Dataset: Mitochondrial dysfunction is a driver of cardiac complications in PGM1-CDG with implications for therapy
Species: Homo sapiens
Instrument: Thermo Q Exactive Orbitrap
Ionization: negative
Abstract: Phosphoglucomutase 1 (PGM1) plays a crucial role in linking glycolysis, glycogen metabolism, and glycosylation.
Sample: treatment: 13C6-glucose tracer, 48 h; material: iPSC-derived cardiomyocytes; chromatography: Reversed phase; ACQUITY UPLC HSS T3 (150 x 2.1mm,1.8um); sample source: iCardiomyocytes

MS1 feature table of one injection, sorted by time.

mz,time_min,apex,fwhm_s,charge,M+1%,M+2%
116.928,0.77,6.4e6,2,-,-,-
115.920,0.77,2.4e6,2,-,-,-
157.016,0.78,1.0e6,5,-,-,-
158.008,0.78,6.8e5,5,-,-,-
87.045,0.79,1.3e7,3,1,5,-
100.934,0.79,8.1e6,2,-,-,-
233.867,0.79,7.4e6,3,1,11,-
117.929,0.79,6.8e6,5,1,7,-
73.030,0.79,4.4e6,4,-,-,-
132.923,0.79,4.4e6,3,-,-,-
99.926,0.79,4.0e6,3,-,-,-
232.869,0.79,3.9e6,4,-,-,-
114.934,0.79,2.9e6,5,-,-,-
101.061,0.79,2.2e6,8,-,-,-
113.926,0.79,2.0e6,3,-,-,-
131.944,0.79,1.9e6,3,-,-,-
307.903,0.79,1.8e6,2,-,-,-
234.865,0.79,1.4e6,3,-,-,-
200.859,0.79,1.2e6,2,-,-,-
230.869,0.79,1.0e6,2,-,-,-
128.950,0.79,9.2e5,2,-,-,-
98.025,0.79,9.0e5,13,-,-,-
101.934,0.79,7.3e5,3,-,-,-
293.888,0.79,6.9e5,3,-,-,-
216.854,0.80,1.8e6,4,-,-,-
115.076,0.80,1.7e6,15,-,-,-
118.927,0.80,1.6e6,7,-,-,-
112.052,0.80,5.6e5,19,-,-,-
158.939,0.81,1.3e7,3,1,2,-
141.017,0.81,1.0e7,6,-,-,-
174.934,0.81,1.2e6,8,-,-,-
156.945,0.81,6.5e5,8,-,-,-
87.045,0.83,8.4e6,23,-,-,-
158.939,0.84,1.1e7,5,-,-,-
141.017,0.88,6.6e6,4,-,-,-
155.002,0.88,1.2e6,9,-,-,-
72.009,0.89,7.4e5,30,-,-,-
376.987,0.92,3.1e6,4,-,-,-
236.992,0.92,1.2e6,4,1,12,15
378.982,0.92,1.1e6,4,-,-,-
